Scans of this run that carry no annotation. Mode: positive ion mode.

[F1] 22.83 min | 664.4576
551.406 / 3,
552.425 / 12,
607.736 / 22,
608.482 / 100,
609.108 / 3,
629.633 / 2,
646.681 / 2,
647.585 / 2

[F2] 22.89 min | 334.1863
97.062 / 25,
109.132 / 15,
111.124 / 8,
113.134 / 17,
115.111 / 16,
123.136 / 24,
139.185 / 7,
141.144 / 8,
147.171 / 5,
149.092 / 15,
157.200 / 22,
167.145 / 8,
169.153 / 27,
171.132 / 22,
183.029 / 8,
215.201 / 35,
216.207 / 6,
227.173 / 6,
259.080 / 7,
271.189 / 8,
273.982 / 24,
288.306 / 8,
289.142 / 7,
292.744 / 9,
299.005 / 33,
306.264 / 11,
316.220 / 100,
317.174 / 92

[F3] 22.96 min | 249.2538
118.126 / 27,
132.127 / 100,
189.080 / 2,
191.118 / 2,
203.221 / 4,
207.122 / 3,
231.130 / 17

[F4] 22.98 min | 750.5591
283.307 / 16,
451.416 / 20,
479.454 / 33,
494.478 / 12,
506.510 / 14,
551.586 / 12,
559.465 / 12,
562.430 / 11,
575.684 / 14,
620.451 / 25,
629.497 / 12,
632.530 / 15,
662.584 / 14,
665.293 / 26,
674.640 / 15,
689.642 / 37,
690.516 / 94,
692.436 / 36,
697.633 / 15,
704.594 / 13,
707.463 / 14,
714.351 / 23,
715.478 / 35,
720.473 / 11,
723.703 / 17,
731.571 / 22,
732.643 / 100,
733.683 / 27

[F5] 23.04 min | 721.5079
95.085 / 66,
97.102 / 37,
142.169 / 43,
183.174 / 40,
205.770 / 39,
222.950 / 40,
249.147 / 46,
283.264 / 100,
379.232 / 37,
399.003 / 47,
457.340 / 39,
463.235 / 47,
465.248 / 45,
508.869 / 44,
672.114 / 52,
717.407 / 39

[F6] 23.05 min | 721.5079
283.238 / 2,
461.379 / 3,
465.351 / 4,
477.253 / 3,
479.346 / 3,
493.352 / 2,
495.523 / 3,
521.343 / 3,
535.293 / 3,
547.288 / 2,
589.411 / 2,
591.300 / 8,
605.451 / 2,
607.314 / 2,
621.500 / 3,
633.419 / 3,
647.486 / 3,
659.410 / 2,
661.362 / 15,
663.421 / 5,
675.464 / 3,
676.949 / 3,
685.030 / 2,
694.668 / 5,
702.642 / 5,
703.539 / 14,
704.578 / 7,
721.499 / 100

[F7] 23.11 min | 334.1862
97.136 / 23,
99.129 / 18,
101.127 / 30,
109.133 / 10,
111.146 / 18,
113.099 / 15,
115.106 / 8,
123.130 / 25,
131.106 / 12,
137.080 / 9,
141.104 / 9,
149.141 / 7,
155.192 / 9,
157.013 / 10,
167.042 / 11,
169.100 / 20,
171.081 / 29,
187.143 / 7,
197.107 / 7,
215.126 / 24,
257.068 / 7,
267.189 / 7,
274.161 / 26,
275.057 / 7,
299.192 / 20,
305.688 / 8,
316.247 / 74,
317.156 / 100

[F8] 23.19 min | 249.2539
118.145 / 32,
132.148 / 100,
187.223 / 2,
189.177 / 3,
191.155 / 2,
203.249 / 3,
207.147 / 3,
231.122 / 18

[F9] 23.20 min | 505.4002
235.174 / 5,
237.080 / 4,
253.235 / 6,
263.149 / 4,
277.305 / 4,
319.180 / 4,
335.219 / 6,
347.160 / 5,
373.321 / 3,
375.250 / 8,
387.141 / 5,
391.182 / 4,
403.081 / 5,
405.387 / 8,
417.280 / 10,
431.386 / 5,
443.311 / 6,
445.274 / 29,
446.248 / 4,
447.310 / 14,
459.419 / 13,
461.184 / 6,
469.359 / 9,
470.302 / 6,
487.299 / 100,
488.285 / 35,
496.290 / 6,
497.096 / 9

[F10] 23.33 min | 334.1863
99.134 / 11,
101.100 / 18,
109.130 / 16,
111.131 / 10,
113.094 / 15,
115.157 / 9,
123.107 / 13,
127.016 / 8,
141.042 / 9,
149.117 / 15,
151.029 / 8,
157.141 / 11,
167.139 / 12,
169.174 / 10,
181.152 / 7,
204.108 / 8,
208.108 / 8,
215.120 / 38,
271.223 / 10,
274.208 / 30,
276.131 / 10,
277.137 / 7,
288.319 / 13,
297.979 / 12,
299.069 / 16,
306.207 / 11,
316.267 / 100,
317.154 / 100

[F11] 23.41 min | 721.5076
111.079 / 31,
145.951 / 29,
193.085 / 37,
195.100 / 58,
283.264 / 100,
284.298 / 30,
345.129 / 30,
364.825 / 33,
413.469 / 38,
494.293 / 38,
524.797 / 31,
540.571 / 35,
661.514 / 52,
708.116 / 34

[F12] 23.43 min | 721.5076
283.215 / 10,
391.214 / 10,
437.308 / 13,
463.344 / 10,
465.311 / 14,
477.337 / 10,
479.395 / 10,
493.391 / 10,
517.401 / 10,
531.325 / 10,
533.434 / 15,
535.257 / 11,
551.341 / 14,
573.572 / 10,
589.450 / 14,
591.250 / 29,
607.359 / 12,
633.412 / 20,
647.601 / 13,
661.385 / 80,
662.239 / 12,
663.434 / 20,
677.479 / 12,
685.385 / 13,
694.730 / 20,
702.698 / 19,
703.599 / 100,
704.687 / 26

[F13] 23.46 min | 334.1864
97.090 / 15,
99.132 / 13,
107.108 / 5,
109.140 / 16,
111.113 / 8,
113.112 / 19,
123.133 / 10,
141.142 / 6,
149.153 / 17,
157.173 / 8,
167.151 / 8,
169.166 / 16,
175.135 / 8,
199.216 / 5,
204.149 / 5,
215.162 / 29,
257.201 / 10,
259.197 / 7,
270.163 / 6,
271.252 / 13,
274.105 / 25,
274.946 / 4,
276.221 / 5,
290.247 / 9,
298.332 / 9,
299.302 / 14,
316.166 / 54,
317.259 / 100

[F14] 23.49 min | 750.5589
283.333 / 12,
451.436 / 18,
453.357 / 12,
465.388 / 12,
479.387 / 11,
494.530 / 21,
506.281 / 13,
522.494 / 15,
523.472 / 12,
537.495 / 18,
575.499 / 11,
603.570 / 18,
620.505 / 18,
626.692 / 11,
663.498 / 17,
665.394 / 21,
672.555 / 11,
689.770 / 30,
690.591 / 65,
691.525 / 11,
692.443 / 18,
705.593 / 11,
714.505 / 21,
715.387 / 18,
723.696 / 12,
731.851 / 33,
732.723 / 100,
733.496 / 31

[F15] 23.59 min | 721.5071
95.071 / 31,
95.085 / 35,
97.065 / 54,
123.042 / 45,
123.118 / 44,
146.082 / 29,
181.085 / 42,
209.166 / 36,
283.263 / 100,
284.264 / 47,
299.033 / 33,
407.213 / 29,
465.261 / 49,
655.517 / 45

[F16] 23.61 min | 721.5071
283.231 / 19,
407.249 / 13,
437.324 / 13,
459.220 / 14,
465.406 / 29,
477.288 / 17,
521.385 / 19,
533.462 / 16,
535.398 / 13,
537.523 / 16,
547.269 / 21,
549.521 / 13,
591.369 / 62,
633.483 / 28,
636.505 / 20,
645.462 / 18,
647.625 / 17,
660.793 / 23,
661.545 / 100,
663.553 / 38,
675.603 / 32,
677.538 / 23,
685.613 / 29,
686.551 / 28,
694.855 / 39,
702.884 / 45,
703.692 / 94,
704.626 / 31

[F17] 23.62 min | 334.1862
97.006 / 23,
99.097 / 8,
101.076 / 27,
109.132 / 20,
111.013 / 11,
113.126 / 8,
115.082 / 23,
123.101 / 14,
149.052 / 23,
155.110 / 7,
157.055 / 9,
167.115 / 12,
169.201 / 18,
171.064 / 18,
215.147 / 30,
246.295 / 7,
257.169 / 9,
262.931 / 8,
271.124 / 6,
274.281 / 17,
275.254 / 8,
276.182 / 6,
288.318 / 8,
291.086 / 6,
299.118 / 26,
306.249 / 10,
316.304 / 92,
317.278 / 100

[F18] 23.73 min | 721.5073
95.086 / 98,
105.031 / 59,
109.101 / 81,
118.857 / 60,
123.080 / 86,
196.849 / 65,
209.082 / 72,
283.263 / 79,
315.921 / 60,
323.126 / 56,
332.700 / 73,
409.220 / 66,
446.848 / 69,
463.312 / 100,
464.307 / 72,
465.238 / 56,
479.262 / 79,
511.401 / 68,
523.049 / 69,
687.852 / 62,
698.430 / 75

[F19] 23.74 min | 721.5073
255.137 / 10,
283.296 / 15,
465.088 / 15,
475.283 / 10,
477.376 / 14,
479.398 / 10,
493.329 / 12,
531.098 / 10,
533.313 / 16,
535.330 / 12,
551.385 / 12,
575.290 / 11,
577.279 / 9,
591.337 / 35,
621.411 / 10,
633.262 / 15,
636.462 / 11,
647.377 / 15,
659.358 / 12,
661.378 / 100,
663.040 / 42,
675.379 / 9,
685.417 / 19,
686.607 / 9,
694.707 / 20,
702.764 / 19,
703.542 / 94,
704.504 / 30

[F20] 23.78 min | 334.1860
109.137 / 13,
111.107 / 20,
113.127 / 17,
114.991 / 14,
141.134 / 14,
149.085 / 14,
157.148 / 6,
167.192 / 11,
169.191 / 16,
171.143 / 26,
189.238 / 6,
202.216 / 9,
215.192 / 30,
227.222 / 6,
246.311 / 5,
248.909 / 15,
257.229 / 7,
267.145 / 7,
274.208 / 22,
276.176 / 6,
283.887 / 6,
290.247 / 7,
293.231 / 6,
298.245 / 11,
299.178 / 15,
306.165 / 11,
316.274 / 82,
317.162 / 100

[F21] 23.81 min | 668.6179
283.270 / 88,
311.311 / 100,
386.349 / 2,
650.543 / 2,
668.623 / 93

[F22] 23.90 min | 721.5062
91.009 / 48,
95.085 / 88,
108.865 / 61,
109.101 / 62,
123.041 / 74,
137.133 / 69,
139.852 / 49,
151.116 / 50,
166.200 / 49,
183.114 / 64,
256.950 / 55,
257.286 / 56,
283.265 / 100,
284.267 / 84,
403.894 / 52,
462.790 / 50,
464.274 / 53,
465.259 / 61,
645.096 / 59,
700.071 / 62

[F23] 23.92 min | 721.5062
435.295 / 10,
437.391 / 9,
463.297 / 11,
465.269 / 16,
477.218 / 16,
479.321 / 15,
493.312 / 11,
517.270 / 10,
523.301 / 9,
533.284 / 16,
547.414 / 9,
549.343 / 10,
573.352 / 9,
575.273 / 17,
577.476 / 11,
591.271 / 40,
633.506 / 25,
647.455 / 14,
661.593 / 61,
663.333 / 45,
675.732 / 11,
677.714 / 10,
685.437 / 24,
686.435 / 12,
694.637 / 15,
702.919 / 31,
703.590 / 100,
704.597 / 32

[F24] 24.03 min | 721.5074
283.332 / 23,
349.331 / 13,
419.344 / 13,
463.232 / 14,
477.404 / 18,
479.298 / 16,
493.370 / 15,
533.312 / 16,
549.496 / 15,
563.504 / 13,
575.168 / 14,
589.464 / 13,
591.349 / 44,
617.502 / 16,
633.446 / 13,
647.476 / 28,
659.435 / 14,
661.346 / 97,
662.617 / 13,
663.453 / 47,
675.523 / 23,
677.039 / 21,
685.492 / 27,
686.412 / 22,
694.654 / 19,
702.828 / 46,
703.656 / 100,
704.573 / 44

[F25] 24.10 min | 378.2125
97.075 / 7,
99.121 / 13,
111.142 / 4,
113.039 / 4,
115.043 / 4,
123.085 / 5,
125.139 / 4,
131.105 / 2,
137.136 / 2,
142.120 / 3,
157.105 / 8,
195.131 / 3,
196.198 / 2,
248.199 / 8,
265.189 / 2,
290.242 / 3,
301.085 / 2,
318.169 / 10,
319.210 / 3,
320.130 / 4,
332.347 / 2,
336.229 / 3,
341.683 / 2,
342.355 / 4,
343.127 / 5,
360.251 / 32,
361.156 / 29,
378.217 / 100

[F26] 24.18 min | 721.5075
433.279 / 15,
437.267 / 18,
465.284 / 21,
477.339 / 18,
517.250 / 16,
533.345 / 15,
549.440 / 13,
563.253 / 14,
575.534 / 13,
591.401 / 53,
607.587 / 19,
633.488 / 27,
636.261 / 18,
637.330 / 13,
647.490 / 29,
659.561 / 12,
660.990 / 24,
661.633 / 69,
662.737 / 21,
663.619 / 36,
675.579 / 17,
677.877 / 14,
678.724 / 15,
686.453 / 13,
694.734 / 21,
702.860 / 36,
703.600 / 100,
704.527 / 39

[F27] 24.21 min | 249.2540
118.132 / 28,
132.137 / 100,
187.229 / 2,
189.147 / 3,
203.192 / 3,
207.197 / 3,
231.139 / 14

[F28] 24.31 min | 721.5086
95.085 / 43,
121.102 / 41,
123.042 / 55,
185.082 / 31,
186.875 / 37,
197.079 / 45,
203.835 / 35,
227.090 / 34,
256.046 / 38,
283.263 / 100,
284.268 / 42,
286.975 / 32,
306.157 / 30,
308.297 / 42,
323.139 / 44,
425.082 / 41,
532.257 / 42,
714.371 / 49

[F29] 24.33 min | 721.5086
283.336 / 16,
437.144 / 8,
465.416 / 9,
477.387 / 10,
491.279 / 10,
495.375 / 8,
517.267 / 9,
533.256 / 14,
535.352 / 10,
563.394 / 9,
575.280 / 12,
589.391 / 9,
591.423 / 34,
605.399 / 10,
607.381 / 9,
633.546 / 9,
636.288 / 9,
647.327 / 20,
660.802 / 13,
661.495 / 63,
662.794 / 8,
663.471 / 33,
675.507 / 10,
685.214 / 14,
694.568 / 12,
702.782 / 41,
703.565 / 100,
704.488 / 25

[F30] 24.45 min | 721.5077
105.095 / 34,
109.101 / 43,
123.042 / 71,
174.221 / 38,
223.025 / 48,
239.240 / 42,
269.251 / 45,
283.036 / 39,
283.265 / 90,
284.269 / 63,
308.296 / 100,
309.300 / 91,
321.165 / 37,
407.207 / 43,
422.291 / 39,
445.793 / 35,
484.461 / 35,
575.311 / 43,
598.247 / 38,
703.688 / 55

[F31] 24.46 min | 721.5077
361.267 / 8,
403.158 / 8,
423.226 / 8,
455.411 / 7,
465.311 / 13,
477.245 / 7,
493.343 / 9,
517.016 / 7,
535.435 / 8,
549.335 / 8,
591.390 / 21,
603.223 / 7,
607.362 / 9,
633.291 / 17,
636.027 / 11,
645.380 / 7,
647.402 / 12,
659.990 / 9,
661.392 / 64,
662.506 / 9,
663.436 / 22,
677.401 / 11,
685.284 / 15,
686.347 / 11,
694.550 / 12,
702.749 / 40,
703.567 / 100,
704.479 / 32

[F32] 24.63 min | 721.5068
97.101 / 32,
122.996 / 29,
123.042 / 39,
155.069 / 25,
195.070 / 28,
221.115 / 56,
283.264 / 100,
290.884 / 28,
291.157 / 37,
324.125 / 29,
365.189 / 37,
415.200 / 32,
437.313 / 28,
438.131 / 27,
464.318 / 34,
479.270 / 43,
553.004 / 35,
692.518 / 34,
694.594 / 36

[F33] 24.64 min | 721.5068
397.173 / 13,
405.182 / 13,
447.049 / 17,
453.159 / 12,
463.351 / 15,
465.338 / 18,
477.263 / 19,
495.514 / 12,
503.535 / 12,
533.257 / 12,
575.420 / 20,
591.459 / 32,
605.335 / 12,
607.415 / 12,
633.422 / 18,
636.361 / 30,
647.301 / 28,
660.599 / 14,
661.509 / 90,
662.443 / 12,
663.412 / 43,
677.389 / 24,
685.365 / 25,
686.523 / 16,
694.642 / 12,
703.025 / 79,
703.681 / 100,
704.540 / 46

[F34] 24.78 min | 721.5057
283.246 / 10,
421.177 / 8,
433.172 / 11,
449.373 / 9,
461.400 / 8,
465.279 / 10,
479.390 / 9,
533.408 / 10,
547.313 / 10,
549.440 / 12,
551.188 / 8,
590.731 / 8,
591.357 / 37,
594.618 / 9,
605.492 / 10,
621.414 / 12,
633.383 / 12,
647.479 / 17,
659.316 / 8,
660.757 / 20,
661.541 / 68,
662.687 / 14,
663.445 / 18,
677.560 / 9,
685.426 / 21,
702.843 / 48,
703.605 / 100,
704.479 / 27

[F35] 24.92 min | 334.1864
97.099 / 24,
99.111 / 20,
111.107 / 9,
113.127 / 17,
123.120 / 10,
149.013 / 18,
155.083 / 9,
157.133 / 22,
167.139 / 10,
169.212 / 41,
171.194 / 27,
180.232 / 13,
181.159 / 10,
204.177 / 8,
215.244 / 49,
220.179 / 9,
243.178 / 10,
257.170 / 8,
274.133 / 26,
276.188 / 16,
288.283 / 9,
290.093 / 15,
292.343 / 11,
293.101 / 9,
299.211 / 19,
306.214 / 9,
316.188 / 100,
317.250 / 95

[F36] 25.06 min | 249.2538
118.156 / 31,
132.110 / 100,
189.170 / 3,
191.162 / 2,
203.117 / 2,
207.113 / 3,
231.148 / 14

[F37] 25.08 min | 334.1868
97.127 / 13,
99.138 / 10,
101.096 / 21,
109.124 / 8,
111.078 / 7,
113.148 / 20,
123.056 / 13,
138.970 / 10,
149.112 / 13,
153.156 / 6,
157.068 / 10,
167.202 / 6,
169.152 / 18,
171.105 / 10,
199.209 / 6,
215.198 / 32,
249.155 / 6,
256.961 / 9,
274.308 / 18,
275.102 / 10,
276.217 / 6,
288.245 / 10,
290.356 / 9,
299.227 / 18,
306.361 / 7,
307.290 / 7,
316.217 / 100,
317.137 / 88

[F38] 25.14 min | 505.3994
253.192 / 6,
283.136 / 7,
289.276 / 6,
293.276 / 4,
305.299 / 5,
321.198 / 4,
329.351 / 5,
335.334 / 4,
361.267 / 6,
375.295 / 7,
391.202 / 5,
405.341 / 7,
411.438 / 4,
417.172 / 15,
421.199 / 4,
431.312 / 6,
443.411 / 7,
445.238 / 30,
446.273 / 4,
447.215 / 18,
459.486 / 10,
461.302 / 7,
469.378 / 14,
470.363 / 7,
478.557 / 5,
487.364 / 100,
488.287 / 44,
497.026 / 20

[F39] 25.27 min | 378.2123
95.049 / 35,
95.085 / 43,
97.064 / 70,
99.045 / 100,
100.118 / 30,
102.126 / 35,
115.075 / 81,
123.081 / 85,
130.116 / 34,
131.070 / 45,
134.930 / 34,
141.091 / 72,
142.099 / 54,
195.022 / 33,
265.217 / 31,
360.253 / 45

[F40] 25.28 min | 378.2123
95.119 / 9,
97.098 / 20,
99.096 / 14,
101.052 / 7,
111.118 / 10,
113.112 / 9,
115.128 / 19,
123.152 / 9,
139.175 / 5,
141.178 / 9,
157.035 / 15,
169.159 / 5,
231.173 / 5,
248.213 / 12,
290.201 / 9,
318.062 / 36,
319.120 / 16,
320.302 / 8,
332.405 / 7,
334.356 / 9,
336.232 / 8,
342.316 / 9,
343.220 / 16,
346.072 / 5,
350.320 / 6,
359.288 / 11,
360.290 / 100,
361.193 / 67

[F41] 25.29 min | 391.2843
71.103 / 14,
111.139 / 4,
113.107 / 34,
114.101 / 18,
148.989 / 100,
150.000 / 44,
157.138 / 4,
167.027 / 20,
167.996 / 9,
261.061 / 10,
262.148 / 17,
279.167 / 41,
280.101 / 76,
331.381 / 4,
332.406 / 10,
333.249 / 7,
334.367 / 6,
335.279 / 6,
346.331 / 4,
348.271 / 4,
350.296 / 4,
351.129 / 6,
356.192 / 7,
357.273 / 16,
373.299 / 6,
374.281 / 50,
375.206 / 45,
384.171 / 6

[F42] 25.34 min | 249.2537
118.104 / 27,
132.124 / 100,
203.087 / 2,
231.102 / 13

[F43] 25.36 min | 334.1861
97.136 / 21,
99.046 / 17,
101.136 / 18,
109.083 / 11,
111.137 / 12,
113.113 / 13,
115.153 / 9,
123.156 / 14,
127.162 / 8,
137.114 / 10,
141.086 / 6,
155.119 / 5,
167.155 / 6,
169.200 / 15,
171.097 / 10,
203.260 / 7,
204.146 / 5,
215.127 / 42,
247.202 / 8,
274.206 / 28,
275.147 / 16,
276.217 / 12,
278.166 / 7,
290.203 / 13,
299.280 / 10,
305.853 / 5,
316.135 / 100,
317.194 / 67

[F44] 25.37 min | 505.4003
247.299 / 5,
252.993 / 6,
321.310 / 6,
375.351 / 5,
377.309 / 4,
387.259 / 7,
391.352 / 5,
401.307 / 5,
403.184 / 5,
405.258 / 9,
417.230 / 15,
428.316 / 6,
429.304 / 5,
433.255 / 5,
443.312 / 10,
445.242 / 32,
446.153 / 5,
447.305 / 26,
459.306 / 10,
461.323 / 13,
462.339 / 6,
469.356 / 14,
470.324 / 11,
487.425 / 100,
488.285 / 38,
489.308 / 5,
496.007 / 11,
497.066 / 15

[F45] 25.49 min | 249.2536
118.127 / 32,
132.092 / 100,
189.138 / 3,
191.101 / 3,
203.179 / 3,
207.061 / 3,
231.119 / 13

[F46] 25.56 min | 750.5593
283.339 / 8,
284.183 / 7,
479.263 / 15,
493.446 / 20,
494.479 / 7,
507.516 / 11,
533.457 / 9,
550.218 / 8,
564.503 / 7,
565.521 / 9,
603.739 / 9,
605.819 / 8,
620.569 / 8,
650.327 / 7,
662.625 / 7,
663.657 / 9,
665.334 / 11,
668.454 / 8,
676.056 / 9,
689.907 / 29,
690.696 / 40,
692.556 / 27,
697.407 / 11,
714.316 / 9,
715.434 / 18,
731.874 / 28,
732.674 / 100,
733.577 / 28

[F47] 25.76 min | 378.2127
97.117 / 13,
101.109 / 10,
111.128 / 4,
113.076 / 14,
123.142 / 12,
129.155 / 4,
141.150 / 6,
155.140 / 4,
157.047 / 12,
177.166 / 4,
195.221 / 9,
247.292 / 5,
248.229 / 8,
259.272 / 5,
278.228 / 4,
290.317 / 4,
293.114 / 5,
317.389 / 4,
318.213 / 26,
319.254 / 19,
320.296 / 10,
332.318 / 13,
334.289 / 11,
342.301 / 9,
343.257 / 15,
350.267 / 4,
360.270 / 100,
361.202 / 65

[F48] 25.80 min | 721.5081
283.249 / 5,
397.338 / 7,
454.384 / 7,
465.460 / 7,
477.343 / 6,
533.415 / 4,
549.386 / 6,
589.467 / 4,
591.403 / 17,
595.422 / 17,
607.396 / 4,
617.376 / 5,
633.347 / 9,
635.851 / 5,
645.428 / 6,
647.475 / 8,
660.802 / 10,
661.552 / 27,
662.554 / 7,
663.469 / 13,
675.540 / 5,
677.479 / 5,
685.756 / 11,
686.561 / 5,
694.661 / 7,
702.748 / 41,
703.687 / 100,
704.531 / 20

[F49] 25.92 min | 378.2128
90.121 / 26,
97.065 / 90,
99.044 / 100,
111.080 / 39,
115.076 / 61,
123.081 / 58,
131.070 / 54,
146.133 / 31,
169.059 / 33,
179.969 / 31,
249.787 / 36,
360.246 / 43

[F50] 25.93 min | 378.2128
97.131 / 13,
99.029 / 20,
101.080 / 11,
111.104 / 6,
113.031 / 21,
115.127 / 18,
123.115 / 13,
142.131 / 7,
157.131 / 16,
171.060 / 6,
191.142 / 7,
196.145 / 6,
219.188 / 6,
237.102 / 8,
248.089 / 17,
293.057 / 8,
298.181 / 6,
318.185 / 25,
319.216 / 16,
320.365 / 7,
327.293 / 5,
332.282 / 15,
334.299 / 11,
336.269 / 5,
342.299 / 16,
343.214 / 20,
360.232 / 100,
361.269 / 72

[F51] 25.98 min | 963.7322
291.222 / 22,
347.286 / 15,
655.556 / 100,
656.257 / 3,
927.841 / 2,
945.834 / 28,
946.920 / 5

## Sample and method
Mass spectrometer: LTQ Velos ETD
Method: LC-MS/MS lipidomics positive mode
Run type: blank
Title: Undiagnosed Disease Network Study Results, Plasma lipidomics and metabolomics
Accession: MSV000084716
